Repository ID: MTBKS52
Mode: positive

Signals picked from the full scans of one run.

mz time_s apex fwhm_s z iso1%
115.968 774 2.8e1 11 - -
128.957 774 2.2e1 8 - -
363.321 774 1.4e1 9 - -
407.335 774 7.1e0 4 - -
263.241 774 3.0e0 5 - -
284.911 774 1.6e1 6 - -
242.894 774 1.1e1 4 - -
570.474 774 3.0e0 4 - -
153.968 775 2.0e1 5 - -
114.517 775 4.1e0 2 - -
174.953 775 4.1e0 3 - -
154.988 776 3.3e1 4 - -
109.521 776 6.1e0 6 - -
639.155 776 5.1e0 5 - -
112.135 776 2.0e0 4 - -
340.370 776 1.6e1 4 - -
155.976 776 6.1e0 4 - -
121.108 776 2.0e0 5 - -
243.889 777 3.3e1 4 - -
340.361 777 1.3e1 8 - -
102.087 777 6.1e0 5 - -
101.967 777 5.2e0 5 - -
108.016 777 5.1e0 6 - -
223.991 778 2.4e1 5 - -
130.971 778 1.3e1 3 - -
286.908 778 7.2e0 4 - -
363.329 778 6.2e0 5 - -
565.215 778 5.1e0 4 - -
491.298 778 4.1e0 5 - -
101.012 779 1.0e1 6 - -
204.985 779 3.0e0 4 - -
101.070 779 1.5e1 6 - -
110.517 779 1.0e1 7 - -
130.013 779 4.1e0 6 - -
103.960 779 4.1e0 3 - -
125.991 779 3.3e0 5 - -
481.849 779 2.0e0 3 - -
183.193 779 2.0e0 4 - -
154.975 780 2.8e1 6 - -
100.014 780 1.6e1 8 - -
140.947 780 1.1e1 4 - -
243.886 780 3.0e1 7 - -
139.467 780 6.1e0 4 - -
130.967 781 1.0e1 5 - -
239.887 781 6.1e0 6 - -
145.953 781 2.3e1 5 - -
180.002 781 6.1e0 3 - -
140.995 782 3.3e1 9 - -
142.989 782 1.9e1 5 - -
111.983 782 1.3e1 3 - -
114.980 782 3.7e0 3 - -
619.519 782 2.0e0 6 - -
101.069 783 1.5e1 5 - -
282.915 783 1.1e1 3 - -
295.896 783 8.9e0 4 - -
102.029 783 8.1e0 5 - -
151.972 783 5.5e0 5 - -
115.965 783 2.5e1 3 - -
101.505 783 1.0e1 5 - -
109.522 783 5.1e0 3 - -
299.898 783 4.1e0 4 - -
126.969 784 1.1e1 3 - -
213.891 784 6.1e0 5 - -
101.008 784 9.9e0 4 - -
100.141 784 2.0e0 5 - -
337.282 785 1.6e1 6 - -
165.989 785 2.9e1 15 - -
270.894 785 1.0e1 3 - -
160.979 785 7.8e0 5 - -
124.958 786 1.0e1 5 - -
108.967 786 5.3e0 6 - -
113.521 786 5.1e0 4 - -
138.977 786 1.7e1 9 - -
144.986 786 8.1e0 5 - -
100.970 786 5.1e0 7 - -
128.956 787 2.0e1 8 - -
117.962 787 1.6e1 18 - -
158.004 787 1.2e1 3 - -
103.961 787 5.1e0 6 - -
146.971 787 4.1e0 4 - -
130.966 787 1.4e1 4 - -
125.969 787 1.3e1 6 - -
112.669 787 5.1e0 4 - -
111.813 787 4.1e0 5 - -
268.899 787 2.0e0 4 - -
108.525 788 4.1e0 2 - -
245.888 789 1.4e1 6 - -
295.893 789 6.1e0 4 - -
112.120 789 2.0e0 6 - -
145.958 790 2.6e1 9 - -
153.956 790 6.7e0 3 - -
112.382 790 3.0e0 5 - -
337.277 790 1.5e1 3 - -
156.994 790 1.1e1 9 - -
114.020 790 9.1e0 3 - -
149.025 791 1.2e1 5 - -
146.983 791 9.7e0 4 - -
101.008 791 6.1e0 3 - -
553.451 791 3.0e0 5 - -
101.512 792 8.8e0 5 - -
341.904 792 3.0e0 3 - -
338.884 792 2.0e0 5 - -
112.965 792 6.5e0 3 - -
165.985 793 1.9e1 5 - -
147.962 793 7.1e0 4 - -
152.979 793 3.0e0 4 - -
109.519 793 3.0e0 4 - -
163.998 794 8.0e0 3 - -
102.093 794 6.1e0 3 - -
101.073 794 1.4e1 8 - -
109.519 794 3.0e0 4 - -
113.017 795 3.2e1 12 - -
244.895 795 7.1e0 4 - -
285.919 795 5.1e0 4 - -
137.966 795 1.5e1 10 - -
149.997 795 9.1e0 4 - -
113.968 796 2.9e1 15 - -
115.967 796 2.5e1 5 - -
140.954 796 2.1e1 7 - -
114.015 796 7.1e0 5 - -
101.508 796 9.3e0 4 - -
108.962 796 7.1e0 4 - -
242.886 796 4.1e0 5 - -
113.244 796 3.0e0 4 - -
223.992 797 3.3e1 16 - -
483.275 797 1.8e1 5 - -
101.068 797 1.2e1 4 - -
169.976 797 8.1e0 4 - -
156.997 798 9.1e0 4 - -
110.519 798 6.1e0 5 - -
100.961 798 6.1e0 6 - -
100.014 799 2.1e1 12 - -
505.261 799 1.6e1 7 - -
144.988 799 1.4e1 6 - -
188.984 799 7.1e0 6 - -
113.015 800 3.0e1 7 - -
539.201 800 2.4e1 7 - -
165.985 800 2.9e1 5 - -
483.270 800 1.8e1 7 - -
466.269 800 1.3e1 7 - -
101.071 801 1.5e1 5 - -
151.990 801 8.4e0 4 - -
505.246 801 1.9e1 7 - -
578.202 801 1.6e1 5 - -
125.971 801 1.3e1 4 - -
417.249 801 9.1e0 3 - -
112.387 802 2.4e0 4 - -
115.968 802 2.9e1 11 - -
114.970 803 5.1e0 4 - -
243.890 803 3.1e1 4 - -
539.191 803 1.9e1 4 - -
514.313 803 3.0e0 4 - -
270.100 804 1.1e1 3 - -
100.013 804 1.7e1 13 - -
536.193 804 1.0e1 3 - -
109.519 804 6.1e0 5 - -
271.106 805 4.1e0 5 - -
165.991 805 2.4e1 4 - -
117.960 805 1.0e1 7 - -
156.997 806 1.3e1 5 - -
539.211 806 1.6e1 7 - -
178.994 806 9.1e0 4 - -
124.961 806 7.5e0 8 - -
154.975 807 2.6e1 10 - -
113.016 807 2.5e1 6 - -
256.921 807 1.6e1 4 - -
100.960 807 8.7e0 5 - -
137.970 807 2.2e1 4 - -
153.966 809 1.2e1 4 - -
155.986 809 4.1e0 5 - -
290.617 809 1.5e1 8 - -
195.989 809 9.1e0 4 - -
110.951 809 5.1e0 4 - -
746.559 810 7.1e0 3 - -
183.968 810 8.4e0 3 - -
111.771 810 4.1e0 4 - -
447.256 811 2.9e1 14 - -
284.917 811 2.5e1 10 - -
145.959 811 1.9e1 4 - -
156.988 811 1.3e1 7 - -
167.992 811 3.0e0 4 - -
109.526 812 8.1e0 4 - -
250.875 812 3.9e0 5 - -
163.981 812 3.0e0 3 - -
140.467 813 4.1e0 3 - -
113.965 813 3.1e1 4 - -
115.967 813 2.6e1 4 - -
117.969 813 1.1e1 4 - -
271.102 813 8.1e0 5 - -
114.019 813 8.1e0 4 - -
158.961 814 3.0e1 8 - -
112.967 814 7.1e0 4 - -
149.026 814 6.1e0 4 - -
100.012 815 1.7e1 2 - -
164.001 816 6.0e0 7 - -
299.889 816 3.0e0 3 - -
539.195 816 2.1e1 8 - -
102.125 816 5.7e0 6 - -
213.883 816 3.0e0 5 - -
108.964 817 7.0e0 6 - -
465.264 817 3.3e1 5 - -
145.962 817 2.3e1 9 - -
142.993 817 1.8e1 4 - -
117.962 817 1.0e1 3 - -
101.011 818 9.1e0 5 - -
101.506 818 6.4e0 3 - -
165.994 818 2.3e1 4 - -
113.964 818 2.3e1 7 - -
536.201 818 1.3e1 4 - -
313.901 818 1.0e1 5 - -
127.976 818 6.1e0 6 - -
178.993 819 9.7e0 5 - -
540.199 819 8.1e0 9 - -
109.972 819 3.0e0 3 - -
313.914 820 9.1e0 5 - -
109.519 820 5.8e0 6 - -
114.020 820 1.2e1 4 - -
399.323 820 7.0e0 4 - -
245.886 821 1.8e1 5 - -
302.981 821 1.4e1 3 - -
213.891 821 4.2e0 3 - -
187.988 821 4.1e0 5 - -
505.255 821 1.5e1 5 - -
110.521 822 6.9e0 4 - -
201.003 822 6.1e0 4 - -
115.968 822 2.6e1 11 - -
156.985 822 1.7e1 2 - -
541.191 822 1.1e1 8 - -
290.617 823 1.0e1 3 - -
207.018 823 4.4e0 5 - -
137.965 823 1.3e1 5 - -
580.597 823 5.1e0 4 - -
140.961 824 2.0e1 3 - -
100.013 824 1.9e1 6 - -
224.989 824 1.2e1 4 - -
703.554 824 6.1e0 6 - -
100.956 824 8.1e0 6 - -
158.963 825 2.7e1 3 - -
447.249 825 1.8e1 2 - -
151.980 826 5.4e0 7 - -
145.958 827 2.6e1 19 - -
117.959 827 1.3e1 6 - -
284.913 828 2.6e1 5 - -
101.074 828 1.7e1 5 - -
282.923 828 1.0e1 6 - -
159.973 828 8.1e0 3 - -
114.016 828 8.1e0 5 - -
487.361 828 7.5e0 4 - -
102.128 828 8.1e0 3 - -
115.965 829 2.3e1 8 - -
702.539 829 1.0e1 5 - -
417.239 829 7.0e0 5 - -
144.990 830 1.0e1 5 - -
663.475 830 4.1e0 4 - -
110.521 831 1.0e1 4 - -
447.264 831 9.1e0 5 - -
363.813 831 3.0e0 5 - -
284.918 831 2.0e1 4 - -
131.533 831 6.1e0 6 - -
531.387 831 3.0e0 4 - -
165.990 832 2.7e1 4 - -
591.546 832 4.1e0 5 - -
142.992 832 2.5e1 7 - -
101.509 832 1.3e1 8 - -
140.964 833 1.5e1 4 - -
159.965 833 6.1e0 5 - -
141.960 833 3.3e1 5 - -
112.968 834 9.1e0 7 - -
102.513 834 4.1e0 3 - -
111.974 834 9.1e0 3 - -
201.018 834 4.1e0 5 - -
101.075 835 1.6e1 5 - -
109.522 835 7.1e0 4 - -
124.961 835 5.1e0 9 - -
790.580 836 5.1e0 4 - -
241.892 836 2.8e1 4 - -
115.968 836 2.7e1 30 - -
658.509 837 1.6e1 3 - -
101.513 837 1.0e1 4 - -
102.128 837 9.1e0 5 - -
408.369 837 6.1e0 5 - -
284.915 837 2.1e1 4 - -
101.011 837 1.3e1 14 - -
137.971 838 1.9e1 8 - -
746.583 838 1.0e1 3 - -
444.833 838 6.1e0 3 - -
101.507 838 8.1e0 3 - -
110.023 840 3.0e1 7 - -
158.961 840 1.9e1 5 - -
286.914 840 1.8e1 5 - -
306.896 840 1.0e1 4 - -
101.963 840 9.1e0 4 - -
111.407 840 3.0e0 3 - -
101.070 840 1.8e1 8 - -
142.994 841 2.3e1 16 - -
282.927 841 9.1e0 4 - -
160.981 841 4.1e0 5 - -
117.957 842 1.0e1 6 - -
575.422 842 5.1e0 6 - -
526.427 842 1.0e1 5 - -
145.956 843 2.8e1 10 - -
313.913 843 1.7e1 5 - -
144.990 843 1.6e1 4 - -
112.967 843 8.4e0 4 - -
483.273 843 4.1e0 5 - -
422.382 843 7.1e0 4 - -
570.467 844 1.1e1 8 - -
165.990 844 2.4e1 5 - -
101.511 844 1.7e1 4 - -
527.442 844 4.1e0 6 - -
284.916 845 2.7e1 4 - -
246.883 845 5.1e0 5 - -
113.965 845 2.4e1 8 - -
188.980 845 7.1e0 4 - -
110.019 846 2.8e1 9 - -
337.270 846 7.2e0 4 - -
531.400 846 1.1e1 4 - -
187.985 846 6.1e0 4 - -
102.128 847 1.1e1 8 - -
153.962 847 9.1e0 5 - -
790.576 847 8.1e0 4 - -
279.235 848 1.8e1 5 - -
165.992 848 2.0e1 4 - -
244.895 848 1.3e1 6 - -
114.014 848 1.1e1 8 - -
146.982 848 9.1e0 3 - -
355.286 849 5.1e0 2 - -
247.902 849 7.1e0 4 - -
113.965 850 1.9e1 10 - -
113.518 850 8.0e0 5 - -
102.091 850 5.2e0 6 - -
223.999 850 3.3e1 6 - -
141.963 850 3.3e1 7 - -
137.970 851 1.2e1 10 - -
311.267 851 2.9e1 9 - -
448.268 852 1.9e1 6 - -
614.494 852 1.4e1 5 - -
338.350 852 7.1e0 6 - -
167.987 852 7.1e0 3 - -
165.989 852 1.7e1 4 - -
578.198 853 9.1e0 3 - -
100.960 853 7.1e0 3 - -
140.963 853 1.8e1 5 - -
256.919 853 1.4e1 4 - -
483.271 853 9.1e0 3 - -
101.969 853 5.1e0 7 - -
207.024 853 4.1e0 4 - -
650.662 854 7.1e0 4 - -
110.022 855 2.6e1 4 - -
144.989 855 1.4e1 6 - -
271.093 855 1.3e1 4 - -
147.951 855 8.1e0 5 - -
482.399 856 7.1e0 3 - -
145.962 856 2.2e1 4 - -
114.015 856 1.4e1 10 - -
541.191 856 1.2e1 4 - -
101.505 856 1.0e1 4 - -
531.389 857 1.4e1 4 - -
504.448 857 4.1e0 5 - -
539.200 857 2.7e1 9 - -
158.965 857 2.3e1 7 - -
101.011 857 1.4e1 9 - -
480.478 858 5.1e0 10 - -
108.966 858 4.1e0 5 - -
100.014 858 2.6e1 35 - -
482.417 858 9.1e0 3 - -
113.970 859 2.1e1 9 - -
478.434 859 6.1e0 6 - -
354.935 861 5.1e0 3 - -
154.975 862 1.3e1 3 - -
117.962 862 9.1e0 7 - -
570.607 862 3.6e0 6 - -
137.969 862 1.2e1 8 - -
270.604 862 7.1e0 6 - -
146.987 862 7.1e0 2 - -
524.543 862 5.3e0 5 - -
102.093 862 5.1e0 3 - -
311.267 863 2.1e1 12 - -
286.917 863 1.7e1 5 - -
125.965 863 1.3e1 4 - -
492.480 863 9.1e0 4 - -
185.992 863 9.1e0 3 - -
167.990 864 6.1e0 5 - -
658.515 864 6.1e0 6 - -
286.912 865 1.9e1 5 - -
526.434 865 6.1e0 3 - -
101.009 865 1.0e1 4 - -
391.813 865 8.1e0 5 - -
564.545 865 5.1e0 5 - -
159.975 866 5.1e0 4 - -
178.995 866 1.1e1 7 - -
188.983 866 6.1e0 5 - -
147.954 866 5.1e0 4 - -
112.114 866 5.1e0 4 - -
492.466 867 9.1e0 4 - -
302.986 867 1.4e1 6 - -
466.275 867 1.3e1 3 - -
467.276 867 9.1e0 7 - -
161.979 867 6.7e0 6 - -
313.916 868 1.1e1 9 - -
